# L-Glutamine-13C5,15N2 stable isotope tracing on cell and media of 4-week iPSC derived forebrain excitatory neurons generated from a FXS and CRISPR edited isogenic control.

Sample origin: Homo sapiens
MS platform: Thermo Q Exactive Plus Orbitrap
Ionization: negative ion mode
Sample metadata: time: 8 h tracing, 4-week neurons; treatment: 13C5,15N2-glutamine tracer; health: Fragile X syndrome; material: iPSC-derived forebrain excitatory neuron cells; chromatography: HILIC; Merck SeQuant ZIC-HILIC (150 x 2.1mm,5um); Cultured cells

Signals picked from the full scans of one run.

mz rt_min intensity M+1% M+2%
189.077 7.18 2.5e5 - -
162.066 7.18 2.3e5 - -
144.056 7.18 2.2e5 - -
108.019 7.18 1.9e5 - -
198.078 7.18 1.9e5 - -
172.062 7.18 1.9e5 - -
149.046 7.18 1.8e5 - -
93.008 7.18 1.8e5 - -
187.062 7.18 1.7e5 - -
146.035 7.18 1.6e5 - -
202.073 7.18 1.5e5 - -
173.046 7.18 1.5e5 - -
119.024 7.18 1.5e5 - -
108.056 7.18 1.5e5 - -
96.055 7.18 1.4e5 - -
216.088 7.18 1.3e5 - -
152.046 7.18 1.3e5 - -
116.024 7.18 1.3e5 - -
166.061 7.18 1.3e5 - -
184.062 7.18 1.3e5 - -
213.089 7.18 1.3e5 - -
134.071 7.18 1.2e5 - -
161.082 7.18 1.2e5 - -
201.077 7.18 1.2e5 - -
255.822 7.18 1.2e5 - -
210.078 7.18 1.2e5 - -
164.045 7.18 1.0e5 - -
138.030 7.18 9.4e4 - -
223.994 7.18 9.2e4 - -
188.057 7.18 9.2e4 - -
150.030 7.18 9.2e4 - -
158.046 7.18 8.7e4 - -
123.019 7.18 8.5e4 - -
178.061 7.18 8.4e4 - -
120.019 7.18 7.9e4 - -
165.077 7.18 7.7e4 - -
110.043 7.18 7.4e4 - -
157.011 7.18 6.9e4 - -
243.100 7.18 6.7e4 - -
241.084 7.18 6.6e4 - -
174.078 7.18 6.6e4 - -
200.057 7.18 5.7e4 - -
257.819 7.18 9.9e4 - -
96.968 7.20 3.7e5 - -
159.067 7.20 3.5e5 - -
175.062 7.20 2.8e5 - -
135.022 7.20 2.4e5 - -
322.083 7.20 2.1e5 - -
172.097 7.20 1.0e5 - -
238.936 7.20 9.5e4 - -
353.090 7.20 8.7e4 7 -
135.066 7.20 7.1e4 - -
212.094 7.20 7.0e4 - -
90.026 7.20 6.6e4 - -
140.046 7.20 6.3e4 - -
192.988 7.23 5.0e5 - -
137.033 7.23 4.8e5 - -
80.964 7.23 4.7e5 - -
194.985 7.23 2.0e5 - -
323.060 7.23 2.0e5 11 -
313.024 7.23 1.8e5 - -
135.018 7.23 1.7e5 - -
271.067 7.23 1.3e5 - -
411.106 7.23 1.0e5 8 -
308.996 7.23 8.7e4 - -
228.089 7.23 8.1e4 - -
236.938 7.23 8.0e4 - -
222.999 7.23 6.4e4 - -
214.956 7.23 6.2e4 - -
136.039 7.23 6.0e4 - -
391.001 7.23 5.5e4 - -
132.867 7.25 3.4e5 - -
308.067 7.25 2.0e5 - -
136.891 7.25 1.1e5 - -
103.998 7.25 1.0e5 - -
136.862 7.25 8.9e4 - -
203.056 7.25 8.8e4 - -
79.956 7.25 6.3e4 - -
216.954 7.25 6.2e4 - -
131.083 7.25 5.8e4 - -
131.070 7.25 5.5e4 - -
124.970 7.25 5.5e4 - -
191.055 7.27 5.0e5 10 -
334.992 7.27 3.4e5 9 4
117.018 7.27 3.4e5 - -
209.060 7.27 3.3e5 - -
164.835 7.27 3.1e5 - -
170.832 7.27 1.6e5 - -
143.070 7.27 1.2e5 - -
168.835 7.27 1.0e5 - -
333.996 7.27 8.5e4 - -
324.099 7.27 7.5e4 - -
356.993 7.27 7.4e4 - -
152.001 7.27 7.0e4 - -
154.868 7.27 6.1e4 - -
362.046 7.27 5.8e4 - -
141.018 7.27 5.8e4 - -
383.027 7.28 9.2e4 - -
194.996 7.30 1.8e5 - -
529.163 7.30 1.4e5 25 9
